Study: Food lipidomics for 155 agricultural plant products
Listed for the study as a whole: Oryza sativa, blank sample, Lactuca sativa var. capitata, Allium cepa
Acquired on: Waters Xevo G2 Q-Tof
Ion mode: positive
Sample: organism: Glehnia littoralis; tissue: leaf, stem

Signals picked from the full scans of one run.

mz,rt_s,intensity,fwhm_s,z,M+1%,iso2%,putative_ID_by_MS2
301.106,37,1.0e5,10,1,18,3,
233.045,39,5.5e4,12,1,13,-,
231.100,39,4.4e3,10,-,-,-,
329.138,45,5.0e3,8,-,-,-,
267.186,47,2.3e3,6,-,-,-,
241.158,51,3.2e3,9,-,-,-,
301.178,54,3.1e3,4,-,-,-,
277.178,68,3.2e3,7,1,23,-,
275.128,68,2.7e3,4,-,-,-,
359.147,71,1.1e5,7,-,-,-,
225.164,72,2.5e3,8,-,-,-,
259.095,72,7.6e3,7,1,17,-,
360.151,73,2.7e4,7,-,-,-,
355.153,73,5.6e3,7,1,26,-,
361.155,74,4.6e3,8,-,-,-,
287.091,76,2.9e3,9,-,-,-,
149.023,77,6.6e3,7,1,9,-,
279.158,77,2.4e3,7,-,-,-,
203.034,80,2.9e4,7,1,12,1,C11H7O4+
339.158,80,1.4e4,7,1,23,-,
137.133,80,1.4e4,7,1,13,-,
356.185,80,3.4e3,7,-,-,-,
243.065,81,2.2e3,7,-,-,-,
225.164,86,5.3e3,5,-,-,-,
243.174,86,2.6e3,4,-,-,-,
383.184,89,1.8e4,6,1,30,5,
400.210,90,3.2e3,8,1,28,-,
405.204,90,2.7e3,9,-,-,-,
409.271,91,2.8e3,6,-,-,-,
353.174,93,3.9e3,7,-,-,-,
520.337,102,2.6e3,4,-,-,-,
383.183,102,4.6e3,4,-,-,-,
353.173,104,2.8e3,6,-,-,-,
421.201,108,4.1e3,4,-,-,-,
545.350,108,2.2e3,3,-,-,-,
504.323,108,1.1e4,4,1,32,8,
487.296,108,6.6e3,4,-,-,-,
228.233,109,3.4e3,4,1,19,-,
488.301,109,2.2e3,4,-,-,-,
320.199,113,3.0e3,3,1,24,-,
496.340,117,2.6e3,5,-,-,-,
353.139,117,2.4e3,3,-,-,-,
353.267,119,4.3e3,4,1,27,-,
375.263,120,2.4e3,4,-,-,-,
619.427,122,2.2e3,8,-,-,-,
618.426,123,2.6e3,4,-,-,-,
268.205,125,1.8e4,4,1,23,-,
227.179,125,3.3e3,6,-,-,-,
369.169,127,1.6e4,7,1,22,3,
454.259,127,6.1e3,8,1,33,-,
437.233,127,2.5e3,10,-,-,-,
203.034,128,7.5e3,10,-,-,-,
355.152,128,2.2e3,5,-,-,-,
566.380,130,1.8e5,6,1,32,7,
383.314,130,4.5e3,3,-,-,-,
438.262,132,2.4e3,10,1,36,-,
339.158,133,5.1e4,9,1,24,-,
424.247,133,2.1e4,9,1,27,7,
830.464,133,3.8e3,6,-,-,-,
438.257,133,3.1e3,8,-,-,-,
466.294,134,2.6e3,8,-,-,-,
355.283,137,6.0e3,4,1,21,-,
263.237,137,5.8e3,7,1,14,-,
241.180,137,3.4e3,5,-,-,-,
315.252,138,3.4e4,5,1,19,-,
301.238,138,2.7e3,4,-,-,-,
1139.981,139,3.9e3,2,3,157,-,
593.272,140,2.4e3,3,1,36,-,
369.170,140,2.2e3,5,-,-,-,
339.159,142,2.0e4,8,1,22,-,
256.264,142,1.4e4,4,-,-,-,
424.249,142,6.8e3,4,1,35,-,
371.150,143,2.8e3,5,-,-,-,
565.402,149,4.0e3,7,1,46,-,
282.278,150,3.5e3,5,-,-,-,
1134.652,150,2.4e3,4,3,253,-,
600.415,154,5.2e4,9,-,-,-,
601.421,154,4.6e4,9,1,35,8,
271.239,154,2.5e3,4,-,-,-,
599.406,155,2.5e3,9,-,-,-,
584.418,157,6.8e3,17,1,43,7,
786.488,157,4.9e3,5,1,33,12,
282.220,159,1.1e4,3,-,-,-,
796.517,159,2.9e3,9,1,41,-,
601.422,162,1.3e5,5,1,45,9,C40H57O4+
583.416,162,1.2e4,6,-,-,-,
1071.900,162,2.2e3,3,3,136,-,
986.604,163,2.4e3,5,-,-,-,
271.241,167,2.7e3,4,-,-,-,
284.293,167,1.2e4,3,1,20,-,
762.490,167,5.5e3,3,1,50,15,
603.435,173,3.2e3,4,-,-,-,
776.504,177,2.2e3,4,1,39,-,
824.552,178,3.8e3,5,1,45,-,
611.467,178,2.4e3,4,-,-,-,
601.421,182,3.8e4,7,1,32,-,
600.415,182,3.4e4,5,-,-,-,
585.427,184,4.8e4,6,1,44,8,
584.420,184,2.1e4,7,-,-,-,
567.418,184,2.8e3,8,1,30,-,
434.804,184,2.4e3,7,2,46,-,
808.547,185,1.2e4,7,1,47,6,
850.592,185,6.4e3,7,1,42,17,
391.283,188,3.2e4,7,1,27,4,
149.024,188,1.0e4,8,1,6,-,
167.034,188,5.0e3,8,1,16,-,
279.158,188,4.7e3,8,1,17,-,
814.549,189,2.5e3,7,-,-,-,
371.314,190,3.9e3,5,1,21,-,
395.366,190,2.2e3,5,1,37,-,
856.520,193,1.2e4,3,1,44,21,SQDG 36:6; C45H74O12S [M+NH4]+
826.594,193,7.0e3,6,1,48,-,
784.547,194,1.7e4,4,1,44,14,
430.801,194,2.7e3,5,2,47,-,
422.804,194,2.3e3,5,2,36,-,
736.496,194,3.4e3,3,1,57,-,
312.326,195,4.3e3,4,-,-,-,
926.581,196,3.6e4,4,1,55,18,
931.537,196,8.2e3,4,1,50,17,
586.437,197,2.5e3,4,-,-,-,
791.563,197,2.2e3,6,-,-,-,
592.457,198,1.1e4,4,1,30,-,
395.367,198,1.1e4,5,1,30,-,
255.209,198,2.2e3,4,-,-,-,
338.341,201,2.7e4,3,1,24,-,
750.510,202,1.4e4,4,-,-,-,
571.438,202,2.4e3,10,1,42,-,
858.538,203,1.3e4,5,-,-,-,
585.428,203,1.1e4,7,-,-,-,
584.422,203,9.8e3,6,-,-,-,
940.596,203,4.2e3,5,-,-,-,
397.382,205,2.7e4,6,-,-,-,
594.470,205,1.9e4,6,1,35,8,
776.516,205,3.5e3,6,1,45,14,
599.421,205,2.2e3,7,-,-,-,
928.591,206,5.3e3,7,-,-,-,
738.511,206,3.2e3,6,1,48,-,
419.316,207,3.9e3,4,-,-,-,
551.423,208,1.3e5,6,1,43,9,
568.425,208,4.7e4,7,-,-,-,
569.430,208,3.2e4,7,1,30,-,
740.519,208,1.8e4,6,1,44,-,
613.423,208,3.8e3,10,-,-,-,
834.536,210,1.2e5,6,1,48,-,
837.544,210,6.9e3,8,-,-,-,
337.271,210,3.1e3,6,-,-,-,
764.527,212,1.3e6,8,1,47,13,
955.614,212,3.2e5,8,1,35,-,
586.452,212,8.4e4,9,-,-,-,
805.554,212,2.8e4,9,-,-,-,
747.499,212,2.0e4,8,-,-,-,
335.257,212,1.4e4,10,-,-,-,
307.225,212,9.7e3,12,-,-,-,
729.490,212,8.6e3,6,-,-,-,
853.399,212,2.2e3,10,-,-,-,
760.508,214,5.9e4,9,1,49,-,
571.469,214,3.9e4,11,-,-,-,
850.543,214,1.1e4,6,1,48,-,
752.518,214,7.5e3,10,1,45,-,
855.396,214,2.8e3,10,-,-,-,
736.483,216,3.1e3,6,-,-,-,
778.534,219,4.9e4,10,1,49,-,PC 36:6; C44H76NO8P [M+H]+
733.559,220,5.4e4,5,-,-,-,
726.504,220,8.5e3,5,-,-,-,
735.563,220,2.6e3,9,-,-,-,
766.540,221,1.2e5,6,1,50,15,
956.624,221,5.9e4,6,1,57,22,
836.537,221,5.6e4,10,-,-,-,
551.422,221,4.3e4,7,1,38,8,
838.554,221,7.7e3,12,-,-,-,
807.571,221,6.9e3,8,1,74,-,
790.537,221,4.5e3,12,-,-,-,
762.522,224,1.3e5,8,1,48,-,PG 34:3; C40H73O10P [M+NH4]+
573.484,224,9.5e4,8,1,41,-,
745.496,224,7.8e4,8,1,45,12,C40H73O10P [M+H]+
852.553,224,6.5e4,6,1,49,-,PI 34:2; C43H79O13P [M+NH4]+
575.499,224,5.8e4,8,1,38,9,
835.527,224,5.8e4,6,-,-,-,
700.483,224,3.0e3,15,-,-,-,
790.555,224,2.7e3,20,-,-,-,
754.534,226,3.7e4,13,1,52,-,
797.513,226,2.8e3,8,-,-,-,
758.528,226,2.8e3,16,-,-,-,
792.555,228,9.8e5,8,1,48,15,
1568.080,228,5.2e4,6,-,-,-,
775.531,228,1.4e4,10,-,-,-,
615.486,228,1.3e4,6,-,-,-,
335.257,228,1.2e4,9,-,-,-,
748.518,228,6.5e3,15,-,-,-,
427.376,228,4.0e3,13,-,-,-,
814.557,228,3.7e3,15,-,-,-,
337.274,228,2.5e3,11,-,-,-,
780.548,230,2.2e5,9,1,51,-,C44H78NO8P [M+H]+
738.502,230,3.6e4,11,-,-,-,PE 36:5; C41H72NO8P [M+H]+
765.542,230,1.2e4,13,-,-,-,
806.565,230,3.0e3,19,-,-,-,
447.379,230,2.5e3,13,-,-,-,
932.626,232,3.7e5,9,1,56,-,
429.371,232,6.7e4,11,1,34,5,
549.485,232,4.2e4,7,1,38,-,
728.520,232,3.3e4,9,1,47,-,
742.537,232,2.3e4,9,1,50,-,
721.496,232,2.1e4,7,-,-,-,
730.532,232,1.3e4,9,-,-,-,
599.500,232,6.7e3,7,-,-,-,
711.492,232,5.8e3,7,-,-,-,
958.642,234,4.9e4,6,-,-,-,
809.585,234,2.2e3,6,-,-,-,
551.501,236,1.3e4,11,1,36,-,
445.367,236,8.7e3,6,-,-,-,
756.550,239,2.3e5,8,1,49,14,PC 34:3; C42H78NO8P [M+H]+
794.574,239,1.1e5,6,1,56,-,
714.504,239,3.6e4,6,1,42,-,
1538.111,239,1.1e4,6,1,95,-,
782.565,241,1.1e6,9,1,47,13,
740.519,241,2.0e5,7,-,-,-,PE 36:4; C41H74NO8P [M+H]+
744.551,241,5.1e4,13,1,50,-,C41H78NO8P [M+H]+
742.525,241,2.8e4,7,1,18,-,
1469.053,241,2.6e4,7,1,87,39,
1523.081,241,1.9e4,7,-,-,-,
1480.034,241,1.1e4,7,-,-,-,
702.504,241,1.0e4,7,1,41,-,
577.516,241,9.4e3,9,1,40,-,
766.554,241,8.0e3,11,-,-,-,
1482.038,241,5.5e3,11,-,-,-,
1496.064,241,5.3e3,13,-,-,-,
934.643,243,1.1e5,7,1,57,17,
704.519,243,4.6e4,9,1,45,-,
946.641,243,1.2e4,7,-,-,-,
687.494,243,1.0e4,11,1,39,11,
840.617,243,6.0e3,9,-,-,-,
488.444,245,2.0e5,7,-,-,-,
732.551,245,5.8e3,13,1,45,-,
748.609,247,5.2e3,8,-,-,-,
770.574,249,6.2e4,11,1,46,-,
1540.136,249,9.1e3,11,-,-,-,
758.927,249,7.5e3,6,-,-,-,
758.567,251,2.0e6,8,1,45,12,
1516.133,251,1.1e5,8,1,89,43,
1474.087,251,6.6e4,6,1,86,41,
1433.042,251,3.1e4,6,-,-,-,
1498.087,251,2.6e3,10,-,-,-,
716.520,254,4.1e5,6,1,44,12,
796.590,254,5.1e4,6,1,51,-,
960.660,254,3.6e4,11,1,53,-,
910.644,254,1.2e4,6,-,-,-,
784.582,256,2.5e5,11,1,49,15,
1542.149,256,1.3e4,13,1,87,33,
1500.102,256,5.6e3,11,1,105,56,
1447.065,256,2.5e3,13,1,50,-,
502.460,258,3.6e4,7,-,-,-,
742.536,258,2.7e4,9,1,46,-,C41H77NO8P+
746.567,258,2.4e4,11,-,-,-,
936.662,258,2.2e4,7,-,-,-,
816.626,258,8.0e3,21,1,30,-,
706.538,258,5.8e3,9,1,38,-,
842.629,258,2.5e3,11,-,-,-,
630.509,260,1.9e4,7,1,41,-,
579.532,260,2.6e3,7,-,-,-,
430.378,262,1.7e5,13,-,-,-,
429.371,262,8.7e4,9,-,-,-,
768.554,262,2.0e4,11,1,45,18,
810.603,262,2.0e4,9,1,43,-,
882.657,262,3.3e3,6,1,51,-,
489.434,262,2.8e3,11,-,-,-,
445.367,262,2.7e3,11,-,-,-,
569.435,262,2.6e3,15,-,-,-,
772.585,264,1.5e5,8,1,52,14,C43H82NO8P [M+H]+
734.567,264,2.3e4,8,1,42,10,
730.537,264,1.8e4,8,1,45,-,PE 35:2; C40H76NO8P [M+H]+
732.550,264,6.9e3,11,1,44,-,
798.602,266,2.4e4,15,1,54,-,
962.677,266,1.4e4,8,-,-,-,
800.659,266,3.8e3,15,-,-,-,
765.613,266,2.9e3,21,-,-,-,
907.521,268,2.4e5,9,1,76,43,
718.537,268,1.9e4,11,1,38,-,
801.658,268,3.6e3,11,1,36,-,
569.430,268,3.1e3,13,-,-,-,
760.582,270,2.5e5,13,1,49,13,PC 34:1; C42H82NO8P [M+H]+
516.476,270,1.8e5,7,1,39,8,
747.606,270,3.8e3,9,-,-,-,
801.642,270,2.9e3,15,1,46,-,
611.552,270,2.7e3,11,-,-,-,
814.634,273,5.1e3,11,-,-,-,
632.523,275,6.2e4,9,1,46,-,DG 36:5; C39H66O5 [M+NH4]+
616.501,275,3.1e3,9,-,-,-,
896.673,275,2.4e3,10,1,51,-,
744.552,277,3.0e4,8,-,-,-,
939.686,277,3.1e3,6,-,-,-,
597.491,277,2.2e3,8,-,-,-,
844.653,277,2.2e3,11,-,-,-,
786.598,279,2.0e5,11,1,51,14,PC 36:2; C44H84NO8P [M+H]+
770.569,279,4.9e3,6,-,-,-,
774.600,281,3.0e4,11,1,50,14,
537.534,281,1.4e4,5,-,-,-,
812.616,283,4.6e3,23,1,46,-,
784.665,283,3.2e3,5,1,28,-,
907.518,284,2.6e4,7,1,67,43,
830.592,284,2.3e3,12,1,49,-,
530.491,286,1.5e4,6,1,33,-,
608.523,288,3.8e4,8,1,41,-,
817.657,288,7.6e3,11,1,42,-,
591.495,288,4.9e3,9,-,-,-,
634.538,290,1.7e5,7,1,43,11,
617.512,290,1.8e4,8,-,-,-,
337.274,290,6.6e3,5,1,14,-,
676.583,290,6.3e3,6,1,39,10,
596.522,290,6.1e3,7,1,41,-,
648.553,290,5.3e3,8,-,-,-,
748.606,290,5.2e3,16,-,-,-,
747.604,290,4.6e3,16,-,-,-,
675.564,290,4.4e3,5,-,-,-,
801.621,290,4.0e3,12,-,-,-,
619.531,290,3.0e3,10,-,-,-,
662.567,290,2.8e3,10,-,-,-,
639.494,292,6.3e3,8,1,46,-,
745.589,292,3.6e3,16,-,-,-,
445.367,292,2.2e3,12,-,-,-,
516.440,294,2.4e3,7,-,-,-,
599.502,295,9.6e3,7,1,40,-,
764.603,295,2.7e3,10,-,-,-,
800.622,296,8.2e3,14,-,-,-,
798.635,296,7.2e3,8,1,51,-,
788.612,298,1.8e4,12,1,52,14,PC 36:1; C44H86NO8P [M+H]+
844.603,298,8.0e3,13,1,48,-,
544.507,300,1.5e5,7,1,41,8,
748.656,302,5.1e3,16,1,58,-,
610.539,304,2.3e5,7,1,40,10,DG 34:2; C37H68O5 [M+NH4]+
663.452,304,4.0e4,8,1,43,-,Tris(2;4-di-tert-butylphenyl)phosphate; C42H63O4P [M+H]+
313.273,304,2.2e4,11,1,27,-,
505.423,304,1.8e4,6,-,-,-,
337.273,304,1.4e4,10,1,24,-,
772.584,304,1.3e4,8,1,50,-,
721.503,304,6.7e3,6,-,-,-,
830.666,304,6.6e3,8,-,-,-,
615.493,306,1.1e4,7,-,-,-,
652.582,306,6.5e3,7,-,-,-,
624.556,306,4.2e3,7,-,-,-,
575.502,308,2.8e4,9,1,44,7,
679.614,308,4.1e3,11,1,70,-,
784.662,308,2.6e3,7,-,-,-,
636.555,309,3.0e4,7,1,44,17,C39H74NO5+
814.633,309,1.0e4,12,1,42,18,C46H88NO8P [M+H]+
885.549,311,1.2e4,10,1,58,-,
654.602,311,7.3e3,5,-,-,-,
858.619,311,4.4e3,13,1,42,22,
893.539,314,6.9e5,7,1,72,39,
558.524,315,3.6e3,5,-,-,-,
892.532,316,6.1e4,6,-,-,-,
570.444,316,4.6e3,8,-,-,-,
937.529,316,2.9e3,6,-,-,-,
951.600,316,2.5e3,8,-,-,-,
891.526,316,2.2e3,10,-,-,-,
844.685,317,1.3e4,6,1,66,19,C48H93NO10 [M+H]+
907.519,317,4.7e3,8,1,80,-,
798.632,317,4.6e3,7,1,56,-,
662.571,317,2.6e3,9,1,52,-,
786.598,318,1.2e4,7,1,45,-,C44H85NO8P+
624.553,320,9.5e3,5,-,-,-,
526.460,320,8.3e3,6,1,41,-,
519.440,320,4.0e3,4,-,-,-,
1018.736,320,2.2e3,7,-,-,-,
974.725,321,7.7e3,7,1,42,-,
650.570,321,4.1e3,6,1,38,-,
871.572,321,2.6e3,16,-,-,-,
562.533,322,3.4e3,7,1,54,-,
800.651,322,3.3e3,7,1,72,46,
1025.742,322,3.0e3,11,-,-,-,
580.543,323,1.7e4,6,1,41,9,
747.604,323,6.6e3,13,-,-,-,
782.640,323,6.5e3,8,1,66,-,
671.413,323,4.3e3,6,-,-,-,
543.488,323,4.0e3,16,-,-,-,
669.412,323,3.8e3,8,-,-,-,
656.616,323,3.5e3,6,-,-,-,
578.529,323,3.3e3,11,1,41,-,
612.553,324,1.4e4,5,-,-,-,DG 34:1; C37H70O5 [M+NH4]+
562.530,324,2.7e3,8,-,-,-,
749.616,327,9.5e4,7,1,60,17,
784.653,327,4.5e4,7,1,56,19,
552.429,327,1.6e4,16,1,49,10,
766.637,327,1.4e4,9,-,-,-,
767.637,327,1.1e4,7,-,-,-,
826.687,327,1.0e4,7,1,18,-,
825.681,327,8.0e3,7,-,-,-,
873.526,327,7.0e3,9,1,47,92,
545.503,327,6.7e3,16,1,34,-,
191.108,327,5.0e3,9,-,-,-,
789.608,327,4.3e3,7,1,44,-,
874.515,327,3.9e3,9,-,-,-,
599.478,327,3.1e3,13,-,-,-,
669.617,327,3.1e3,7,-,-,-,
812.679,327,2.5e3,11,1,60,-,
798.668,327,2.5e3,15,-,-,-,
407.370,327,2.2e3,6,-,-,-,
572.536,329,5.2e4,7,1,42,-,
748.609,329,8.8e3,9,-,-,-,
535.428,329,6.6e3,15,1,42,11,
828.650,329,6.6e3,12,1,44,-,
